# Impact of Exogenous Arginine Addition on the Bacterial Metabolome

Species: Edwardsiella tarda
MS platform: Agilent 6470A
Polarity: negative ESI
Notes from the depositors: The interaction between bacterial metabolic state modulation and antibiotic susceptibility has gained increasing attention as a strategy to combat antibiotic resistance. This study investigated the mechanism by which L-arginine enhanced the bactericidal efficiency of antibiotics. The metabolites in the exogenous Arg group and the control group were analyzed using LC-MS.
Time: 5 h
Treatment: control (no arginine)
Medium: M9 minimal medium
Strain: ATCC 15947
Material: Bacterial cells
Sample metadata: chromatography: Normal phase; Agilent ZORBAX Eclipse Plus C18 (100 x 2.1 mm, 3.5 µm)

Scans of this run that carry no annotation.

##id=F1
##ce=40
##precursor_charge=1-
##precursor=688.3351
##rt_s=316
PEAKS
m=68.063;h=30|m=78.958;h=67|m=113.034;h=28|m=114.018;h=44|m=131.045;h=38|m=170.092;h=76|m=186.123;h=27|m=411.339;h=27|
m=644.308;h=65|m=688.341;h=100
END

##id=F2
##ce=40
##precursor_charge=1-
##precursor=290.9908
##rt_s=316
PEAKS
m=87.008;h=45|m=92.995;h=100|m=99.095;h=35|m=127.050;h=73|m=142.992;h=43|m=208.984;h=94|m=224.765;h=77|m=244.996;h=51
END

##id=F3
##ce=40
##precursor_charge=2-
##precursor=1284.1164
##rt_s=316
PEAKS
m=201.135;h=5|m=279.146;h=14|m=297.156;h=22|m=366.188;h=8|m=408.210;h=8|m=419.240;h=21|m=646.299;h=32|m=647.303;h=9|
m=1225.582;h=8|m=1226.070;h=7|m=1262.103;h=6|m=1262.604;h=4|m=1266.101;h=8|m=1266.606;h=9|m=1275.107;h=42|m=1275.611;h=46|
m=1276.112;h=21|m=1284.114;h=100
END

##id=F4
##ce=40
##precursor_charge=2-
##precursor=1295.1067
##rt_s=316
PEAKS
m=218.538;h=11|m=279.146;h=7|m=297.157;h=11|m=319.139;h=6|m=408.212;h=5|m=419.241;h=19|m=646.299;h=19|m=647.304;h=7|
m=1236.551;h=9|m=1237.059;h=8|m=1273.106;h=9|m=1277.092;h=11|m=1277.572;h=8|m=1286.103;h=38|m=1286.604;h=47|m=1287.109;h=26|
m=1295.107;h=100|m=1296.611;h=15
END

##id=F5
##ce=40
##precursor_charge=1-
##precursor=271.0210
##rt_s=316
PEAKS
m=68.994;h=16|m=74.024;h=15|m=92.995;h=22|m=111.005;h=20|m=116.049;h=19|m=116.994;h=15|m=135.044;h=27|m=147.005;h=21|
m=162.998;h=26|m=167.011;h=15|m=181.897;h=23|m=183.913;h=37|m=186.999;h=19|m=203.032;h=57|m=203.081;h=100|m=220.280;h=59|
m=225.063;h=38|m=271.022;h=37
END

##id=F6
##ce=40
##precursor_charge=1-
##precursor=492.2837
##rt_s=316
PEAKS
m=78.958;h=32|m=128.035;h=15|m=146.077;h=15|m=223.255;h=36|m=267.235;h=14|m=295.264;h=100|m=342.373;h=14
END

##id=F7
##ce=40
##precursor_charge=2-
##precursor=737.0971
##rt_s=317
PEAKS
m=127.050;h=3|m=134.046;h=8|m=158.923;h=5|m=217.708;h=13|m=217.735;h=6|m=272.955;h=4|m=346.055;h=3|m=408.010;h=4|
m=425.253;h=2|m=511.938;h=2|m=529.946;h=3|m=613.995;h=3|m=681.268;h=2|m=705.847;h=2|m=727.853;h=6|m=728.357;h=2|
m=737.097;h=100|m=1048.169;h=3
END

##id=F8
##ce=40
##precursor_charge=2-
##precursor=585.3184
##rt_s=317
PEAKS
m=88.039;h=19|m=127.050;h=7|m=128.034;h=8|m=130.097;h=4|m=151.086;h=4|m=166.061;h=5|m=180.102;h=15|m=184.072;h=10|
m=219.471;h=18|m=223.108;h=4|m=237.136;h=3|m=312.156;h=7|m=354.180;h=3|m=443.424;h=3|m=563.301;h=17|m=563.812;h=5|
m=585.320;h=100|m=1053.293;h=3
END

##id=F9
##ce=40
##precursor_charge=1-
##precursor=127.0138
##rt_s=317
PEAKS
m=83.049;h=9|m=85.029;h=6|m=86.024;h=7|m=99.007;h=5|m=127.013;h=100
END

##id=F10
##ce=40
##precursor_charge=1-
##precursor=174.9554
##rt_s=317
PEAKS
m=118.965;h=35|m=146.960;h=100|m=174.955;h=14
END

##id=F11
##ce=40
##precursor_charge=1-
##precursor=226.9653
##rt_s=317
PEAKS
m=86.993;h=5|m=92.994;h=61|m=102.987;h=4|m=114.987;h=6|m=130.982;h=26|m=142.991;h=92|m=158.977;h=34|m=159.006;h=4|
m=162.998;h=100|m=180.990;h=4|m=181.050;h=6|m=183.113;h=13|m=187.000;h=5|m=206.988;h=7|m=220.828;h=10
END

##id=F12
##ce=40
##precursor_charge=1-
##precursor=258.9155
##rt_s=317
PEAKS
m=70.941;h=17|m=85.878;h=15|m=94.993;h=14|m=102.948;h=100|m=126.999;h=22|m=128.996;h=31|m=144.989;h=16|m=146.937;h=69|
m=149.134;h=16|m=154.993;h=19|m=175.000;h=53|m=185.011;h=25|m=190.928;h=49|m=191.013;h=32|m=195.006;h=29|m=196.983;h=20|
m=213.007;h=64|m=240.974;h=26
END
